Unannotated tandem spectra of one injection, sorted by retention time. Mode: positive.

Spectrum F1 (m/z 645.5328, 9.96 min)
(262.2375 18)|(264.2557 61)|(265.2559 18)|(280.2511 31)|(317.1995 46)|
(339.1813 29)|(500.4755 27)|(502.4965 95)|(503.4971 32)|(518.4882 33)|
(520.5047 100)|(521.5095 44)|(642.4807 18)|(643.4427 58)

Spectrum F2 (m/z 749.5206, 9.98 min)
(121.0725 1)|(184.0520 25)|(185.0191 2)|(185.0537 2)|(313.2611 2)|
(361.2666 2)|(493.2722 9)|(494.2772 2)|(497.3058 20)|(498.3117 5)|
(499.3117 2)|(746.6010 2)|(747.5869 1)|(749.5206 100)

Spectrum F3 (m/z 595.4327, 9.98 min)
(151.0874 1)|(299.1889 1)|(317.2000 4)|(335.2412 1)|(339.1837 15)|
(340.1876 3)|(341.1981 9)|(343.2126 2)|(577.4153 2)|(592.4084 2)|
(592.6747 4)|(593.4225 7)|(593.6783 3)|(595.4333 100)

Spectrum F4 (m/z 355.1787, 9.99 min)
(169.0800 6)|(179.0800 6)|(181.0609 9)|(211.0731 6)|(235.1139 5)|
(244.9942 5)|(293.1272 5)|(293.1571 5)|(311.3021 6)|(353.1494 9)|
(353.1899 8)|(353.2117 11)|(355.1759 100)

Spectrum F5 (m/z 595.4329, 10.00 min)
(161.0711 1)|(299.1523 1)|(321.1703 1)|(335.2457 1)|(339.1828 5)|
(340.1880 2)|(341.1978 2)|(343.2156 1)|(577.4210 2)|(578.4293 1)|
(592.4233 1)|(592.6734 1)|(593.4429 2)|(595.4327 100)

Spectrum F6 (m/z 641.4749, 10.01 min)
(264.2544 4)|(280.2490 4)|(317.1987 8)|(339.1823 5)|(355.1774 5)|
(383.2128 5)|(500.4826 5)|(502.4930 7)|(518.4923 5)|(520.5076 8)|
(581.4521 12)|(582.4555 4)|(639.4592 12)|(641.4755 100)

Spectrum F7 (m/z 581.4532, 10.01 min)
(161.0742 2)|(223.0843 2)|(282.2672 4)|(323.1870 6)|(324.1892 3)|
(325.2032 15)|(326.2090 4)|(327.2196 5)|(578.5849 10)|(579.2648 3)|
(579.3246 4)|(579.4384 13)|(579.5933 3)|(581.4536 100)

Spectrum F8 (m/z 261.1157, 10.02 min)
(95.0505 5)|(105.0396 14)|(121.0715 5)|(133.0753 9)|(147.0930 4)|
(203.1239 4)|(217.0596 6)|(220.1529 6)|(229.8858 5)|(242.1476 4)|
(261.1158 100)

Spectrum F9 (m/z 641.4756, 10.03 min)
(264.2530 16)|(355.1785 59)|(356.1825 11)|(382.1980 11)|(383.2104 11)|
(385.2240 11)|(500.4797 11)|(502.4951 16)|(518.4880 11)|(520.5023 14)|
(581.4553 13)|(638.4481 10)|(639.4617 57)|(641.4756 100)

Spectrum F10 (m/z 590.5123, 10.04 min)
(81.0344 21)|(95.0527 25)|(145.0753 31)|(173.1093 19)|(257.2109 68)|
(274.2379 69)|(275.2252 33)|(280.2505 100)|(281.2547 24)|(292.2496 19)|
(554.4927 41)|(555.4958 19)|(587.5441 31)|(588.5510 19)

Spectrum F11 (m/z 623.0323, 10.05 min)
(331.9411 10)|(351.9478 7)|(393.9626 18)|(413.9701 10)|(415.9628 12)|
(455.9825 11)|(457.9792 6)|(475.9872 20)|(477.9857 28)|(540.0038 78)|
(541.0047 9)|(558.0147 25)|(621.4516 11)|(623.0326 100)

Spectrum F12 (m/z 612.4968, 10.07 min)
(123.0129 6)|(237.0918 6)|(282.2652 6)|(295.1384 5)|(339.1873 6)|
(343.2162 5)|(355.1759 6)|(359.2251 9)|(609.3360 14)|(609.4264 15)|
(609.6721 16)|(610.3405 5)|(610.4374 13)|(612.4981 100)

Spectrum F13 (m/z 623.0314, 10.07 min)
(262.2378 11)|(351.9512 9)|(393.9627 15)|(413.9700 7)|(415.9686 11)|
(455.9812 14)|(475.9922 21)|(477.9844 32)|(540.0031 82)|(541.0047 11)|
(558.0139 34)|(620.4665 7)|(621.4503 18)|(623.0323 100)

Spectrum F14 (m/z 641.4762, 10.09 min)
(262.2377 5)|(264.2527 11)|(280.2503 4)|(325.2027 5)|(355.1783 4)|
(385.2279 19)|(386.2317 6)|(500.4809 5)|(502.4977 8)|(518.4881 5)|
(520.5060 13)|(581.4618 4)|(639.4582 15)|(641.4750 100)

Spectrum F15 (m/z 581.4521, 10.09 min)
(105.0389 5)|(107.0546 7)|(133.0736 5)|(145.0740 6)|(267.1952 5)|
(323.1863 8)|(325.2033 85)|(326.2047 17)|(327.2176 11)|(578.5887 7)|
(578.6688 5)|(579.4352 28)|(579.5921 5)|(581.4529 100)

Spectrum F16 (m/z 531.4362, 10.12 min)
(109.0707 2)|(123.0125 2)|(133.0731 4)|(181.0582 2)|(209.0617 2)|
(267.1053 2)|(307.1422 2)|(325.1575 2)|(389.2917 2)|(407.3053 2)|
(475.2554 2)|(528.4180 2)|(529.4194 15)|(531.4349 100)

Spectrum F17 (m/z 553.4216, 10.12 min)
(181.0610 3)|(253.1195 2)|(265.1271 2)|(296.3203 3)|(297.1695 4)|
(298.3265 2)|(299.1836 2)|(550.6274 100)|(551.2740 4)|(551.3126 3)|
(551.3501 3)|(551.4005 9)|(551.6307 46)|(553.4213 73)

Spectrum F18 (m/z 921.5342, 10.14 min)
(593.1934 6)|(625.2225 100)|(626.2248 43)|(627.2227 37)|(628.2213 11)|
(642.2254 10)|(643.2316 47)|(644.2322 23)|(645.2328 22)|(646.2314 6)|
(903.5263 11)|(904.5219 8)|(905.5265 5)|(921.5380 13)

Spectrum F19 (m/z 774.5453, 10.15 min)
(120.9373 28)|(163.9853 49)|(184.0524 100)|(307.2896 12)|(463.2182 19)|
(611.5411 12)|(633.5236 31)|(634.5276 17)|(731.4979 77)|(732.5061 41)|
(771.5597 11)|(771.6373 11)|(772.6262 17)|(774.5449 80)

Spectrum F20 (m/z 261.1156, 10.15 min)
(90.9437 5)|(91.0222 8)|(93.0367 5)|(95.0514 6)|(119.0560 10)|
(133.0741 7)|(147.0899 6)|(161.1078 11)|(162.1145 6)|(190.0628 5)|
(230.8630 5)|(261.1153 100)

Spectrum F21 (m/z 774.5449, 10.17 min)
(120.9377 25)|(163.9844 57)|(184.0521 71)|(307.2862 22)|(463.2164 25)|
(611.5446 14)|(633.5235 32)|(634.5277 17)|(731.5012 88)|(732.5012 41)|
(733.5078 16)|(771.6171 12)|(772.6221 14)|(774.5411 100)

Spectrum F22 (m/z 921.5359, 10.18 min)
(583.2130 6)|(593.1912 5)|(625.2222 100)|(626.2244 40)|(627.2202 36)|
(628.2244 15)|(642.2277 10)|(643.2316 51)|(644.2335 27)|(645.2316 21)|
(646.2330 5)|(903.5225 13)|(904.5271 6)|(921.5327 16)

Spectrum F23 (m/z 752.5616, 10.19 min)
(91.0209 5)|(95.0529 9)|(119.0571 6)|(121.0725 8)|(133.0746 5)|
(135.0900 6)|(203.1601 10)|(294.3036 10)|(307.2873 10)|(361.2637 100)|
(362.2681 23)|(392.2839 26)|(393.2899 5)|(611.5446 9)

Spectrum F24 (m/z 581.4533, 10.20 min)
(159.0932 3)|(307.1926 7)|(323.1875 4)|(324.1898 3)|(325.2032 100)|
(326.2068 19)|(327.2154 9)|(341.1968 3)|(578.4271 2)|(578.5875 4)|
(579.3067 3)|(579.3500 2)|(579.4366 34)|(581.4537 83)

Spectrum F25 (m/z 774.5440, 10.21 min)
(120.9377 19)|(145.9718 10)|(163.9845 76)|(184.0513 46)|(307.2867 23)|
(463.2207 23)|(611.5392 11)|(633.5219 38)|(634.5273 18)|(731.5002 100)|
(732.5068 53)|(733.5068 11)|(772.6226 10)|(774.5467 94)

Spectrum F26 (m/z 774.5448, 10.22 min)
(95.0518 9)|(120.9371 24)|(163.9852 65)|(184.0516 45)|(307.2878 24)|
(463.2187 28)|(611.5384 13)|(633.5220 35)|(634.5231 19)|(731.5000 100)|
(732.5056 44)|(733.5137 11)|(772.6320 11)|(774.5422 99)

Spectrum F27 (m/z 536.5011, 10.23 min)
(94.0325 3)|(121.0721 1)|(245.2112 2)|(250.2379 7)|(251.2426 1)|
(256.2486 3)|(262.2380 100)|(263.2413 19)|(264.2457 2)|(280.2506 16)|
(281.2535 4)|(282.2637 2)|(518.4882 3)|(519.4971 2)

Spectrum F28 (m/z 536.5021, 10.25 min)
(94.0323 4)|(109.0696 2)|(119.0559 2)|(133.0717 2)|(135.0909 2)|
(245.2106 2)|(250.2377 7)|(251.2407 2)|(256.2473 3)|(262.2382 100)|
(263.2418 22)|(280.2495 20)|(281.2510 3)|(282.2637 3)

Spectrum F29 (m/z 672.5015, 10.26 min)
(218.1328 4)|(219.1408 2)|(352.2509 28)|(353.2568 8)|(354.2665 2)|
(416.2525 100)|(417.2563 24)|(418.2500 4)|(608.5014 9)|(609.5018 3)|
(669.5307 3)|(669.5778 3)|(670.5538 2)|(672.5017 37)

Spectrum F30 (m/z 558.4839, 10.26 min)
(119.0586 16)|(121.0720 15)|(123.0144 17)|(135.0907 13)|(147.0929 25)|
(165.0664 14)|(196.0737 15)|(253.1804 21)|(299.1943 13)|(301.2003 17)|
(303.2175 15)|(555.4341 34)|(556.4467 33)|(558.4808 100)

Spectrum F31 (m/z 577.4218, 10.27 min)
(321.1717 12)|(322.1749 2)|(323.1876 1)|(339.1831 3)|(340.1863 1)|
(575.4131 1)|(577.4209 100)

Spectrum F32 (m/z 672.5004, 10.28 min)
(218.1338 5)|(352.2518 41)|(353.2545 11)|(354.2614 3)|(355.1719 3)|
(416.2527 77)|(417.2565 18)|(418.2607 5)|(608.5016 29)|(609.5054 12)|
(669.5070 6)|(669.5812 5)|(670.5405 4)|(672.5009 100)

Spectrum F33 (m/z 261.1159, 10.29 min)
(91.0210 6)|(119.0567 8)|(123.0878 4)|(149.1079 5)|(161.1103 12)|
(175.1284 5)|(217.1825 5)|(228.1544 6)|(259.1085 6)|(261.1157 100)

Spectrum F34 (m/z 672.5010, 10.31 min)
(218.1326 5)|(352.2517 54)|(353.2521 7)|(355.1716 4)|(416.2534 100)|
(417.2587 27)|(418.2484 6)|(608.5020 23)|(609.5112 10)|(669.4811 7)|
(669.5821 10)|(670.4825 5)|(670.5748 6)|(672.5006 93)

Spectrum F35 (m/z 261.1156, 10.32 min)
(81.0351 7)|(105.0416 5)|(107.0534 6)|(119.0574 12)|(133.0743 7)|
(154.0528 5)|(161.1074 15)|(175.1272 6)|(189.0734 5)|(261.1162 100)

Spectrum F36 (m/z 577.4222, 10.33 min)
(181.0604 3)|(196.0748 18)|(237.0949 3)|(321.1718 11)|(322.1711 3)|
(323.1856 5)|(325.2002 12)|(339.1870 3)|(517.4249 3)|(574.4420 3)|
(575.3566 5)|(575.4153 11)|(575.4629 20)|(577.4227 100)

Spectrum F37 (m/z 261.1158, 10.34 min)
(91.0225 9)|(107.0551 7)|(118.0562 5)|(121.0672 6)|(133.0741 6)|
(161.1081 9)|(175.1231 10)|(261.1160 100)

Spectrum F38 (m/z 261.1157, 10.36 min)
(107.0559 6)|(119.0564 9)|(133.0730 6)|(147.0898 18)|(161.1112 5)|
(261.1158 100)

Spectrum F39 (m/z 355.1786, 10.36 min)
(115.9348 5)|(123.0117 8)|(123.0494 5)|(129.0343 6)|(193.0657 7)|
(223.0764 7)|(237.0980 9)|(239.0713 7)|(279.1449 7)|(295.1357 5)|
(299.1071 6)|(353.1671 11)|(355.1788 100)

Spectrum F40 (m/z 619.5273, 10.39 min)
(331.9467 4)|(363.2778 50)|(364.2779 13)|(393.9618 7)|(413.9708 5)|
(455.9836 5)|(475.9870 7)|(477.9835 10)|(540.0018 27)|(558.0177 10)|
(561.4323 4)|(563.4502 4)|(617.4724 13)|(619.5262 100)

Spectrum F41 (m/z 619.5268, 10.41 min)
(363.2788 45)|(364.2811 11)|(393.9642 5)|(413.9758 4)|(415.9680 4)|
(455.9828 6)|(475.9849 6)|(477.9876 12)|(540.0037 28)|(558.0181 12)|
(616.4725 3)|(617.4035 3)|(617.4811 10)|(619.5285 100)

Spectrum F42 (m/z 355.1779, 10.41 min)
(91.0218 9)|(109.0310 8)|(109.0688 6)|(167.0452 7)|(187.0174 6)|
(197.0585 7)|(209.0606 14)|(217.0252 6)|(223.0733 8)|(237.0912 8)|
(253.1232 6)|(295.1001 8)|(353.1524 12)|(355.1774 100)

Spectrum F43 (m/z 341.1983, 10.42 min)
(109.0684 6)|(123.0132 16)|(145.0727 6)|(147.0916 6)|(161.1084 5)|
(173.0697 7)|(179.0440 6)|(188.9873 6)|(193.0596 7)|(197.0576 6)|
(209.0591 6)|(339.1799 35)|(341.1979 100)

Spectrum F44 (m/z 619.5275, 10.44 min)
(363.2786 49)|(364.2815 13)|(365.2821 3)|(393.9635 3)|(413.9676 2)|
(415.9628 2)|(475.9916 3)|(477.9856 5)|(540.0052 17)|(558.0157 5)|
(616.4926 3)|(616.5512 3)|(617.4775 7)|(619.5273 100)

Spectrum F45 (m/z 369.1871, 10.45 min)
(123.0136 55)|(135.0905 44)|(163.0507 35)|(179.0467 43)|(179.0872 35)|
(181.0626 65)|(183.0418 100)|(193.0645 55)|(209.0597 43)|(237.0918 44)|
(309.1115 40)|(367.1363 40)|(367.1587 56)|(367.2281 41)

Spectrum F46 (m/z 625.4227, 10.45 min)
(323.1871 14)|(324.1904 5)|(341.1974 4)|(367.2137 6)|(415.9649 4)|
(477.9836 4)|(540.0059 13)|(541.0031 4)|(558.0194 4)|(563.4452 4)|
(622.0294 100)|(622.5369 4)|(623.0345 21)|(623.4614 11)

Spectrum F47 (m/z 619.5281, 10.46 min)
(331.9457 1)|(363.2790 41)|(364.2827 9)|(393.9637 2)|(413.9734 1)|
(415.9682 1)|(455.9806 2)|(475.9956 2)|(477.9844 3)|(540.0040 10)|
(558.0128 3)|(616.4854 1)|(617.4751 3)|(619.5280 100)

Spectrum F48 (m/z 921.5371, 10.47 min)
(583.2097 8)|(584.2170 4)|(585.2080 3)|(625.2215 39)|(626.2254 15)|
(627.2211 11)|(628.2190 4)|(642.2263 15)|(643.2317 100)|(644.2343 41)|
(645.2321 38)|(646.2334 10)|(919.5624 3)|(921.5345 31)

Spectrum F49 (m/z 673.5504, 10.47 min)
(95.0528 2)|(135.0920 2)|(137.0424 2)|(161.1072 4)|(179.0529 3)|
(381.3448 4)|(417.3041 41)|(418.3054 12)|(610.5164 6)|(611.5169 3)|
(670.5709 4)|(671.5142 5)|(671.5940 6)|(673.5467 100)

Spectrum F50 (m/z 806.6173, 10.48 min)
(184.0513 1)|(496.3264 1)|(802.6182 1)|(803.6124 2)|(804.6108 1)|
(806.6163 100)

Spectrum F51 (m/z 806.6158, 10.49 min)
(184.0532 1)|(738.5727 1)|(803.6308 1)|(806.6164 100)

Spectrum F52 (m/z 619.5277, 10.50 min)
(363.2781 45)|(364.2832 10)|(365.2836 1)|(393.9629 1)|(415.9649 1)|
(475.9943 1)|(477.9859 2)|(540.0037 6)|(558.0181 2)|(577.4208 5)|
(578.4280 1)|(616.4952 1)|(617.4941 1)|(619.5272 100)

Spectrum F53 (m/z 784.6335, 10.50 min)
(259.2274 19)|(276.2552 100)|(277.2578 20)|(294.2677 12)|(328.3105 19)|
(329.3125 5)|(424.3719 13)|(586.5563 29)|(587.5601 14)|(588.5674 9)|
(604.5667 17)|(605.5706 8)|(766.6232 9)|(767.6243 7)

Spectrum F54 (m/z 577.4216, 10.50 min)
(121.0706 1)|(137.1051 2)|(163.0518 4)|(173.0728 1)|(299.1896 1)|
(321.1710 8)|(322.1745 1)|(323.1872 3)|(324.1891 1)|(325.2057 3)|
(339.1824 6)|(340.1826 2)|(575.4078 2)|(577.4225 100)

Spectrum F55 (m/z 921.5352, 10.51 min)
(583.2083 15)|(584.2110 7)|(607.2499 6)|(625.2234 36)|(626.2244 21)|
(627.2249 16)|(639.2762 6)|(642.2189 20)|(643.2350 100)|(644.2360 58)|
(645.2337 33)|(646.2436 11)|(806.6173 6)|(921.5325 35)

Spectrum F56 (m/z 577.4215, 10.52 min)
(81.0368 2)|(121.0720 2)|(137.1050 3)|(163.0526 3)|(173.0730 2)|
(321.1725 9)|(323.1871 9)|(324.1906 2)|(325.2023 9)|(339.1835 6)|
(340.1895 2)|(574.4548 2)|(575.4158 4)|(577.4216 100)

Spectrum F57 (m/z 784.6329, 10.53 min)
(184.0491 7)|(259.2267 15)|(260.2272 7)|(276.2546 100)|(277.2580 28)|
(294.2646 13)|(328.3099 23)|(424.3742 18)|(586.5571 27)|(587.5558 15)|
(588.5739 10)|(604.5682 19)|(766.6232 11)|(784.6428 6)

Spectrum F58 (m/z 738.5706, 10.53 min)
(184.0508 7)|(315.1828 9)|(358.2984 17)|(359.3009 5)|(361.2651 7)|
(482.3231 29)|(483.3292 12)|(614.5489 25)|(615.5501 17)|(616.5583 5)|
(663.5255 5)|(695.5137 4)|(736.4904 4)|(738.5693 100)

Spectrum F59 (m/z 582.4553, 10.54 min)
(145.0768 3)|(205.0653 3)|(279.1412 3)|(281.1210 3)|(323.1878 56)|
(324.1895 13)|(325.2031 69)|(326.2041 14)|(327.2134 4)|(579.4361 37)|
(579.5945 4)|(580.4371 33)|(580.6351 6)|(582.4558 100)

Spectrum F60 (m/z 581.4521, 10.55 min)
(107.0536 3)|(123.0130 2)|(282.2665 2)|(323.1873 50)|(324.1906 12)|
(325.2024 21)|(326.2079 7)|(327.2088 2)|(578.4275 7)|(578.5827 3)|
(578.6633 2)|(579.3416 2)|(579.4359 33)|(581.4521 100)

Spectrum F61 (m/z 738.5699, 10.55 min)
(184.0511 20)|(315.1782 8)|(333.1870 8)|(358.2990 14)|(361.2652 8)|
(362.2695 8)|(482.3240 47)|(483.3239 14)|(614.5499 30)|(615.5515 14)|
(735.4905 9)|(735.5391 11)|(736.4923 6)|(738.5684 100)

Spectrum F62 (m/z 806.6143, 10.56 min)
(104.0737 4)|(109.0722 2)|(123.0518 2)|(184.0534 9)|(360.2064 2)|
(395.1630 2)|(421.2592 2)|(738.5663 4)|(739.5648 3)|(803.6069 6)|
(804.5465 3)|(804.5993 3)|(804.6440 3)|(806.6146 100)

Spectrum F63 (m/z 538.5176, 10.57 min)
(237.0946 1)|(252.2527 11)|(253.2551 2)|(256.2465 3)|(257.2506 1)|
(264.2537 100)|(265.2577 20)|(266.2578 3)|(282.2657 16)|(283.2678 5)|
(502.4948 1)|(520.5019 2)|(521.5079 1)|(536.6108 2)

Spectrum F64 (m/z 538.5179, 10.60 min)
(82.0316 2)|(181.0605 1)|(252.2537 9)|(253.2570 3)|(256.2476 2)|
(264.2543 100)|(265.2571 21)|(266.2609 2)|(282.2661 23)|(283.2688 5)|
(311.2852 1)|(520.5007 2)|(535.2515 1)|(536.6128 5)

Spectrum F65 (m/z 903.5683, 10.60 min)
(503.2419 13)|(537.2488 18)|(538.2551 38)|(539.2575 10)|(565.2444 29)|
(581.2715 12)|(606.2485 11)|(607.2519 18)|(608.2548 12)|(625.2656 100)|
(626.2675 44)|(885.5601 29)|(886.5648 18)|(903.5690 84)

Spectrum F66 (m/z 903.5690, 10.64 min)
(537.2468 17)|(538.2536 40)|(565.2435 34)|(566.2478 14)|(581.2710 11)|
(607.2537 23)|(624.2609 10)|(625.2656 100)|(626.2727 37)|(627.2720 13)|
(885.5568 22)|(886.5731 20)|(887.5562 9)|(903.5693 86)

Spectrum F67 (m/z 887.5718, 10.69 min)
(531.2360 11)|(549.2518 5)|(559.2330 9)|(591.2599 100)|(592.2646 41)|
(593.2681 6)|(607.2551 6)|(608.2639 15)|(609.2703 45)|(610.2706 21)|
(869.5613 9)|(870.5788 5)|(885.5637 11)|(887.5771 22)

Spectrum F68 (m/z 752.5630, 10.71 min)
(129.0264 5)|(133.0739 6)|(203.1604 14)|(269.2108 7)|(294.3051 9)|
(307.2873 15)|(347.2094 13)|(361.2647 100)|(362.2680 33)|(363.2708 5)|
(375.2410 5)|(392.2845 22)|(611.5414 8)|(750.5814 5)

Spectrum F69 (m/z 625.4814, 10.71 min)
(369.2336 3)|(393.9640 4)|(455.9780 4)|(475.9908 3)|(477.9797 5)|
(540.0035 13)|(558.0165 6)|(565.4609 15)|(566.4651 3)|(622.0291 80)|
(623.0341 21)|(623.4639 5)|(623.5004 4)|(625.4802 100)

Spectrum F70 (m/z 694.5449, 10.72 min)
(309.1189 2)|(374.2949 15)|(375.2984 5)|(387.2088 2)|(438.2977 39)|
(439.2976 9)|(440.2913 2)|(441.3040 2)|(557.4584 3)|(630.5434 26)|
(631.5486 15)|(632.5474 4)|(691.5143 5)|(694.5431 100)

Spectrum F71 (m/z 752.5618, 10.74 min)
(119.0541 6)|(121.0724 8)|(135.0909 7)|(203.1590 12)|(269.2117 10)|
(294.3018 14)|(307.2879 16)|(347.2118 8)|(361.2657 100)|(362.2675 27)|
(392.2857 31)|(393.2895 7)|(611.5365 9)|(749.5554 7)

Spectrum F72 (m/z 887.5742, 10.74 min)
(531.2365 8)|(532.2344 5)|(549.2451 8)|(559.2284 6)|(591.2595 100)|
(592.2632 45)|(593.2695 8)|(608.2642 17)|(609.2702 48)|(610.2755 21)|
(611.2763 5)|(869.5625 10)|(870.5652 7)|(887.5731 28)

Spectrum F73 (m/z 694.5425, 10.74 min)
(123.0111 3)|(289.1660 4)|(374.2959 16)|(375.2964 5)|(376.2987 3)|
(438.2933 30)|(439.2982 15)|(440.2950 3)|(630.5477 26)|(631.5436 14)|
(632.5510 3)|(691.4644 6)|(691.5781 4)|(694.5413 100)

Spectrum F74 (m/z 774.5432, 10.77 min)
(120.9373 25)|(145.9715 11)|(163.9853 61)|(184.0527 13)|(307.2876 27)|
(463.2158 26)|(611.5385 12)|(633.5204 40)|(634.5261 22)|(731.5022 100)|
(732.5025 46)|(733.5040 12)|(772.5753 12)|(774.5437 89)

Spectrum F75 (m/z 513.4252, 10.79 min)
(137.0331 1)|(179.0454 1)|(209.0580 2)|(223.0765 2)|(228.2157 2)|
(237.0918 1)|(250.0989 1)|(256.2458 12)|(257.2455 2)|(283.2505 8)|
(356.3842 2)|(511.2484 2)|(511.2790 2)|(513.4247 100)

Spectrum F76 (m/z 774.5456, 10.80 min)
(120.9374 30)|(163.9851 68)|(184.0526 14)|(307.2867 19)|(463.2147 25)|
(611.5403 11)|(612.5414 13)|(633.5260 39)|(634.5264 17)|(731.5024 88)|
(732.5048 46)|(771.6207 11)|(772.5784 13)|(774.5436 100)

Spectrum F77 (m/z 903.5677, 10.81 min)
(537.2468 31)|(538.2545 29)|(539.2595 15)|(565.2445 28)|(566.2440 15)|
(591.2596 40)|(592.2633 17)|(607.2552 20)|(625.2652 95)|(626.2719 38)|
(631.2554 22)|(885.5562 24)|(886.5629 16)|(903.5660 100)

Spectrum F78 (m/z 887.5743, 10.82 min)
(531.2380 10)|(532.2410 4)|(549.2474 7)|(559.2330 8)|(591.2601 100)|
(592.2631 43)|(593.2669 9)|(608.2631 14)|(609.2705 47)|(610.2744 18)|
(611.2777 4)|(869.5621 11)|(870.5662 8)|(887.5735 27)

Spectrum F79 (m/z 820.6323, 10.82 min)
(184.0538 2)|(291.1408 1)|(349.1544 1)|(496.3173 1)|(539.2548 1)|
(613.5533 1)|(635.5471 1)|(759.5340 4)|(760.5345 2)|(817.6042 2)|
(817.6403 2)|(818.6044 3)|(820.6315 100)

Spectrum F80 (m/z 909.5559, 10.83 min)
(537.2245 26)|(538.2290 11)|(555.2377 22)|(556.2394 9)|(581.2174 17)|
(587.2606 12)|(588.2668 6)|(591.2587 9)|(613.2448 23)|(614.2432 9)|
(631.2534 100)|(632.2561 53)|(633.2597 7)|(909.5570 94)

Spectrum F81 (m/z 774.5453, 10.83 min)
(120.9371 24)|(163.9851 58)|(184.0518 19)|(307.2892 18)|(463.2164 23)|
(611.5413 11)|(633.5250 39)|(634.5266 18)|(731.5004 100)|(732.5033 53)|
(733.5097 16)|(771.6010 11)|(772.5809 28)|(774.5452 82)

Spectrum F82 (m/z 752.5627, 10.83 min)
(95.0541 5)|(117.0408 4)|(119.0580 7)|(121.0725 7)|(133.0739 5)|
(203.1589 8)|(294.3018 9)|(307.2871 10)|(361.2643 100)|(362.2682 27)|
(363.2686 5)|(392.2865 23)|(393.2910 5)|(611.5413 9)

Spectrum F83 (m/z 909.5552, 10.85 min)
(537.2244 28)|(538.2305 10)|(555.2346 22)|(556.2348 8)|(581.2132 14)|
(587.2644 15)|(588.2685 6)|(591.2596 6)|(613.2406 14)|(614.2455 7)|
(631.2533 100)|(632.2560 43)|(633.2579 7)|(909.5533 90)

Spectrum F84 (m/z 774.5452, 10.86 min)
(120.9378 18)|(163.9848 61)|(184.0510 17)|(307.2866 17)|(463.2158 20)|
(464.2224 8)|(611.5427 8)|(633.5222 30)|(634.5246 25)|(731.5011 100)|
(732.5042 56)|(733.5092 9)|(772.5709 13)|(774.5457 85)

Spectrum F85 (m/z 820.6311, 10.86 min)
(146.9583 3)|(293.1648 2)|(329.1375 2)|(635.5396 5)|(636.5350 2)|
(733.5339 2)|(759.5286 12)|(760.5286 5)|(817.5926 4)|(817.6514 3)|
(817.7199 2)|(818.5988 13)|(818.7013 3)|(820.6304 100)

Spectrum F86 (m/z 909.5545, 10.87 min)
(537.2225 29)|(538.2276 11)|(555.2349 25)|(556.2385 7)|(581.2155 17)|
(582.2231 6)|(587.2640 15)|(588.2625 6)|(613.2409 18)|(614.2432 9)|
(631.2527 100)|(632.2559 42)|(633.2620 11)|(909.5557 87)

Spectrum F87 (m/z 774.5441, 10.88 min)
(120.9367 22)|(163.9848 59)|(184.0525 13)|(307.2886 17)|(463.2181 20)|
(611.5411 15)|(633.5215 32)|(634.5239 16)|(731.5007 100)|(732.5020 38)|
(733.5078 10)|(771.6167 9)|(772.5760 16)|(774.5445 87)

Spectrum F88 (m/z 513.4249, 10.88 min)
(95.0551 9)|(123.0151 16)|(193.0645 10)|(197.0589 13)|(209.0599 11)|
(211.0792 11)|(256.2471 35)|(274.2599 10)|(283.2514 50)|(356.3790 18)|
(510.5706 10)|(511.2440 10)|(511.2748 10)|(513.4215 100)

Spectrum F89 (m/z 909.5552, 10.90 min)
(537.2250 27)|(538.2263 10)|(555.2352 24)|(556.2416 8)|(581.2148 17)|
(582.2181 7)|(587.2625 16)|(588.2651 6)|(613.2429 18)|(614.2474 7)|
(631.2529 100)|(632.2554 37)|(633.2593 8)|(909.5553 83)

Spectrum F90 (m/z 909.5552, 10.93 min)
(537.2242 32)|(538.2281 9)|(555.2337 23)|(556.2385 8)|(581.2142 16)|
(582.2212 6)|(587.2631 15)|(588.2617 5)|(613.2434 15)|(614.2449 8)|
(631.2516 100)|(632.2556 37)|(633.2561 9)|(909.5538 85)

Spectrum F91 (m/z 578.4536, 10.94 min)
(123.0154 2)|(193.0624 1)|(196.0741 100)|(197.0762 6)|(237.0925 2)|
(277.1366 1)|(281.2380 3)|(282.2662 2)|(293.1255 2)|(351.1639 2)|
(575.4128 4)|(576.3687 1)|(576.4568 1)|(578.4520 54)

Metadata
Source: Sarcophyton glaucum
Instrument: maXis
Preparation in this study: Dried coral extracted with dichloromethane-methanol (1:1); reverse-phase C18 LC, ESI positive mode on a Bruker maXis QTOF.
Method: C18 reverse phase, ESI positive, maXis
Material: soft coral, dried
Extract: dichloromethane-methanol (1:1)
Setting: marine, 5-30 m depth
Title: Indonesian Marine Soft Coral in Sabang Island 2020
